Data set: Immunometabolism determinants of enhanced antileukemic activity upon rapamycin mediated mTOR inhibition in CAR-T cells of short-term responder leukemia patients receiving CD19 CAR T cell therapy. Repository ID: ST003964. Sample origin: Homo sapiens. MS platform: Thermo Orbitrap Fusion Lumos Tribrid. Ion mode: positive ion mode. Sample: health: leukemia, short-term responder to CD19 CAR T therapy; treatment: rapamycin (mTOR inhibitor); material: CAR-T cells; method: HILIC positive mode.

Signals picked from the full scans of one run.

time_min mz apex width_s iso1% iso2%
5.77 81.0698 1.3e5 3 - -
5.77 702.2132 1.2e5 5 - -
5.78 747.5723 1.2e6 19 - -
5.78 728.5578 6.9e5 19 - -
5.78 100.0756 6.8e5 5 - -
5.78 730.5740 5.2e5 19 - -
5.78 819.6423 1.3e5 3 - -
5.78 537.5354 1.2e5 6 - -
5.78 81.3961 1.2e5 17 - -
5.79 81.0447 8.1e5 7 - -
5.79 203.2199 1.6e5 11 - -
5.79 125.0346 1.2e5 40 - -
5.79 512.4152 1.2e5 12 - -
5.80 267.2068 1.4e5 10 - -
5.80 139.9879 1.3e5 3 - -
5.80 242.2844 1.2e5 6 - -
5.81 144.9884 3.8e5 19 - -
5.81 262.1915 1.4e5 35 - -
5.81 339.2893 1.3e5 26 - -
5.81 714.5417 1.2e5 6 - -
5.82 141.0910 1.3e5 10 - -
5.83 97.0760 6.5e5 3 - -
5.83 95.0603 5.1e5 201 - -
5.83 152.1071 1.4e5 24 - -
5.83 653.5500 1.2e5 18 - -
5.84 748.5819 1.1e6 14 31 -
5.84 796.5827 7.0e5 17 46 25
5.84 119.0855 1.5e5 23 - -
5.84 85.3947 1.3e5 21 - -
5.84 169.9659 1.3e5 51 - -
5.85 111.0552 1.2e6 10 9 -
5.85 100.0757 7.2e5 7 - -
5.85 790.5374 6.3e5 19 - -
5.85 721.5931 5.1e5 18 25 -
5.85 445.1203 1.4e5 17 - -
5.85 81.0699 1.3e5 9 - -
5.85 318.1912 1.2e5 6 - -
5.86 628.5382 3.6e5 20 - -
5.86 81.3947 2.0e5 23 - -
5.86 183.1017 1.4e5 12 - -
5.87 185.9587 3.5e5 8 - -
5.87 203.1390 2.5e5 19 - -
5.87 103.9553 1.5e6 14 - -
5.87 105.9535 7.1e5 48 - -
5.87 123.9643 6.9e5 37 - -
5.87 144.9885 3.8e5 16 - -
5.87 268.9234 3.1e5 6 - -
5.87 187.9569 1.6e5 6 - -
5.87 146.9872 1.6e5 4 - -
5.88 87.0441 1.1e5 17 - -
5.89 99.0441 1.7e5 55 - -
5.89 81.6201 1.2e5 16 - -
5.89 274.1650 1.2e5 8 - -
5.90 720.5894 1.2e6 16 - -
5.90 795.5718 5.9e5 24 - -
5.90 272.1503 1.7e5 72 - -
5.90 496.4208 1.3e5 52 - -
5.91 81.0447 6.9e5 2 - -
5.91 200.1281 1.3e5 67 - -
5.91 112.0586 1.3e5 8 - -
5.92 112.0505 2.7e5 38 - -
5.92 625.5189 2.2e5 17 - -
5.92 150.0914 1.2e5 16 - -
5.92 364.2611 1.2e5 15 - -
5.92 284.3312 1.1e5 12 - -
5.93 139.0754 1.5e5 79 - -
5.93 334.1861 1.4e5 13 - -
5.94 118.1226 4.3e5 86 - -
5.95 81.0447 7.5e5 2 - -
5.95 627.5347 6.9e5 21 - -
5.95 706.5732 2.4e5 7 53 -
5.95 81.6186 1.9e5 13 - -
5.95 137.0710 1.4e5 69 - -
5.96 794.5677 1.2e6 26 - -
5.96 468.3893 1.4e5 42 - -
5.96 125.0597 1.2e5 12 - -
5.97 744.5899 1.2e5 4 - -
5.98 706.5933 1.6e5 9 - -
5.99 103.1310 1.4e6 5 - -
5.99 81.0447 7.9e5 10 - -
5.99 700.5275 5.1e5 19 44 -
5.99 74.0987 3.5e5 5 - -
5.99 754.5370 2.3e5 11 - -
5.99 704.5495 1.9e5 13 - -
5.99 96.0556 1.7e5 6 - -
5.99 218.1540 1.3e5 12 - -
6.00 693.5620 6.5e5 16 - -
6.00 561.5240 2.2e5 17 - -
6.00 274.9552 1.8e5 33 - -
6.00 169.0859 1.7e5 89 - -
6.00 157.1335 1.7e5 47 - -
6.00 258.2065 1.4e5 96 - -
6.01 210.1601 2.8e5 80 - -
6.02 100.0757 7.5e5 21 - -
6.02 356.0701 1.4e5 11 - -
6.03 233.9150 3.5e5 15 - -
6.04 764.5219 7.1e5 15 58 -
6.04 99.0553 5.0e5 65 - -
6.04 74.0983 3.5e5 10 - -
6.04 212.1281 1.3e5 10 - -
6.04 293.2227 1.2e5 13 - -
6.05 102.1310 4.0e5 5 - -
6.05 694.5651 2.1e5 14 - -
6.05 196.1261 1.4e5 19 - -
6.06 90.0549 6.9e5 17 - -
6.06 512.4158 1.3e5 11 - -
6.06 668.4652 2.4e5 14 40 -
6.06 755.5403 2.0e5 17 - -
6.06 146.9874 1.7e5 8 - -
6.06 214.1437 1.2e5 8 - -
6.07 144.9885 4.7e5 15 - -
6.07 107.0855 2.0e5 52 - -
6.09 111.0553 1.5e6 13 - -
6.09 284.3313 1.3e5 13 - -
6.09 140.0454 1.2e5 5 - -
6.10 704.5216 3.5e5 21 - -
6.10 194.1176 1.3e5 44 - -
6.10 238.1440 1.2e5 10 - -
6.11 96.0444 1.2e5 31 - -
6.12 217.1048 1.9e5 7 - -
6.12 688.5266 1.9e5 17 - -
6.13 770.5658 1.3e6 33 51 -
6.13 705.5253 2.0e5 25 - -
6.13 599.5035 1.9e5 17 - -
6.13 455.4289 1.2e5 5 - -
6.14 741.5257 6.0e5 16 - -
6.14 109.0648 1.8e5 13 - -
6.14 168.1132 1.2e5 77 - -
6.15 772.5825 5.4e5 22 51 -
6.15 148.1120 1.8e5 62 - -
6.15 72.0444 1.5e5 39 - -
6.15 81.0699 1.4e5 10 - -
6.15 87.0441 1.2e5 11 - -
6.16 90.0549 7.8e5 3 - -
6.16 87.0634 4.4e5 39 - -
6.18 740.5222 1.3e6 17 - -
6.18 138.0913 5.3e5 122 - -
6.18 292.1908 1.2e5 18 - -
6.19 708.5443 6.8e5 15 - -
6.19 674.5116 5.0e5 17 37 -
6.19 102.1295 4.0e5 10 - -
6.19 164.0069 1.9e5 13 - -
6.19 200.2373 1.9e5 102 - -
6.20 629.5480 1.5e5 34 - -
6.20 665.4606 1.5e5 44 - -
6.21 165.0911 1.2e5 26 - -
6.22 103.9553 1.5e6 14 - -
6.22 144.9886 6.1e5 9 - -
6.23 97.0760 7.3e5 28 - -
6.23 709.5474 1.4e5 18 - -
6.24 90.0549 8.5e5 10 - -
6.24 118.0321 4.4e5 31 - -
6.24 254.0179 2.3e5 18 - -
6.24 209.1536 1.5e5 93 - -
6.24 333.3347 1.1e5 21 - -
6.25 177.1387 5.3e5 74 - -
6.25 692.5221 2.9e5 11 - -
6.26 165.1386 1.7e5 37 - -
6.27 112.0393 3.1e5 72 - -
6.27 354.3366 1.2e5 29 - -
6.28 139.1230 8.3e5 17 - -
6.28 749.5788 1.3e5 18 - -
6.28 181.0334 1.3e5 14 - -
6.29 144.9885 4.4e5 8 - -
6.29 162.0087 3.2e5 23 - -
6.29 665.5309 3.2e5 14 - -
6.29 144.9753 2.7e5 6 - -
6.29 187.9569 2.0e5 8 - -
6.29 693.5274 1.3e5 14 - -
6.30 397.9630 1.4e5 80 - -
6.30 105.0698 1.3e5 67 - -
6.30 128.0706 1.3e5 14 - -
6.31 102.1227 1.8e5 7 - -
6.31 256.2636 1.2e5 19 - -
6.32 100.0756 7.3e5 4 - -
6.32 664.5275 7.3e5 16 - -
6.33 605.5500 6.6e5 22 42 -
6.35 144.9889 3.6e5 20 - -
6.35 284.3312 1.2e5 21 - -
6.36 166.0975 6.4e5 63 - -
6.36 125.0709 3.7e5 103 - -
6.36 604.5382 3.3e5 21 - -
6.36 162.0661 2.8e5 73 - -
6.36 601.5190 1.5e5 15 62 -
6.36 123.0553 1.4e5 71 - -
6.36 512.4155 1.4e5 33 - -
6.37 90.0549 7.8e5 6 - -
6.37 743.5411 5.4e5 16 - -
6.37 678.5065 4.0e5 11 40 -
6.37 424.3635 1.6e5 25 - -
6.37 107.0603 1.3e5 14 - -
6.37 392.2280 1.2e5 13 - -
6.38 136.0618 7.1e5 69 - -
6.38 142.1227 1.7e5 61 - -
6.40 742.5375 9.8e5 21 - -
6.40 603.5348 7.0e5 22 - -
6.40 181.1224 1.2e5 8 - -
6.41 128.0818 1.4e5 36 - -
6.41 112.0586 1.4e5 18 - -
6.41 167.1067 1.2e5 19 - -
